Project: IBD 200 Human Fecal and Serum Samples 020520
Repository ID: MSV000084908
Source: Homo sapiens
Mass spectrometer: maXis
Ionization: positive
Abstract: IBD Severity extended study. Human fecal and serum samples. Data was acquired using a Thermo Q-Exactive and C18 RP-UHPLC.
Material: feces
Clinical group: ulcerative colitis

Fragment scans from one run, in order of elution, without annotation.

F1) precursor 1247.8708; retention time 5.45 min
426.3212 (6), 427.3221 (3), 431.2768 (24), 432.2799 (5), 632.4106 (2), 817.5860 (6), 818.5875 (7), 819.5926 (2), 835.6157 (3), 839.5660 (100), 840.5686 (54), 841.5715 (15), 842.5751 (3)

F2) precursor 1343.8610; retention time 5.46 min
431.2768 (3), 839.5652 (100), 840.5697 (51), 841.5710 (14), 842.5715 (2)

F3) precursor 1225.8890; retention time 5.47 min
355.2625 (10), 356.2653 (5), 373.2723 (47), 374.2751 (12), 375.2811 (2), 391.2802 (7), 781.5633 (4), 799.5730 (14), 800.5761 (8), 801.5773 (2), 817.5837 (100), 818.5876 (53), 819.5937 (16)

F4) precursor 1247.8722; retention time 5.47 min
426.3185 (6), 427.3228 (4), 431.2750 (30), 432.2805 (8), 817.5828 (5), 818.5876 (10), 819.5869 (4), 834.6086 (2), 835.6132 (3), 836.6172 (3), 839.5648 (100), 840.5683 (60), 841.5730 (16), 842.5703 (4)

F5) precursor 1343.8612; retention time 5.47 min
431.2759 (3), 839.5659 (100), 840.5690 (54), 841.5734 (15), 842.5793 (3)

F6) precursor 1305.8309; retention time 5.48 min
489.2357 (32), 490.2382 (7), 491.2318 (7), 492.2310 (3), 839.5682 (10), 840.5681 (9), 841.5635 (5), 861.5452 (8), 862.5424 (3), 897.5232 (100), 898.5266 (50), 899.5250 (47), 900.5233 (13)

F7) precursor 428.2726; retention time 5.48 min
145.0996 (2), 147.1145 (2), 159.1154 (3), 185.1329 (2), 213.1610 (4), 227.1772 (2), 245.1545 (6), 319.2406 (3), 337.2521 (5), 355.2617 (100), 356.2646 (27), 357.2713 (6), 373.2724 (13), 374.2762 (4)

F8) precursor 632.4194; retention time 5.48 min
161.1302 (5), 197.0780 (5), 209.0768 (5), 221.0753 (5), 327.1441 (7), 355.2629 (100), 356.2682 (17), 373.2751 (36), 374.2752 (7), 385.1824 (5), 401.7657 (5), 410.7563 (7), 419.2611 (9), 431.2736 (42), 437.2712 (7), 437.7677 (6), 447.2430 (12), 453.2590 (5), 465.2542 (16), 467.2551 (5), 596.1710 (5), 623.4034 (5)

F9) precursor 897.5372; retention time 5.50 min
357.1888 (3), 431.2823 (4), 432.2823 (5), 453.2549 (5), 489.2350 (100), 489.3219 (14), 490.2374 (21), 491.2318 (34), 492.2436 (4), 855.5297 (4), 856.5308 (3), 857.5175 (3), 897.5242 (5)

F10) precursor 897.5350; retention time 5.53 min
339.2691 (4), 340.2652 (2), 414.2982 (100), 415.3021 (28), 416.3062 (3), 431.2742 (2), 432.3110 (53), 433.3126 (16), 450.3187 (14), 451.3355 (2), 472.3066 (4), 488.2711 (6), 489.2339 (9), 490.2384 (5), 491.2375 (5), 494.2836 (21)

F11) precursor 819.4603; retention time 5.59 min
165.0874 (5), 361.0755 (8), 819.4511 (100)

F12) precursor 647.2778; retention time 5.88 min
190.0857 (11), 254.8179 (7), 281.1323 (5), 281.1678 (5), 285.1193 (5), 299.1381 (100), 300.1411 (15), 301.1138 (14), 303.1351 (5), 327.1370 (5), 329.1495 (8), 331.1283 (7), 347.1474 (5), 369.1534 (5), 409.1357 (6), 441.1706 (23), 443.1783 (13), 448.2448 (5), 470.2872 (5), 515.2236 (9), 609.1290 (5), 647.2687 (25)
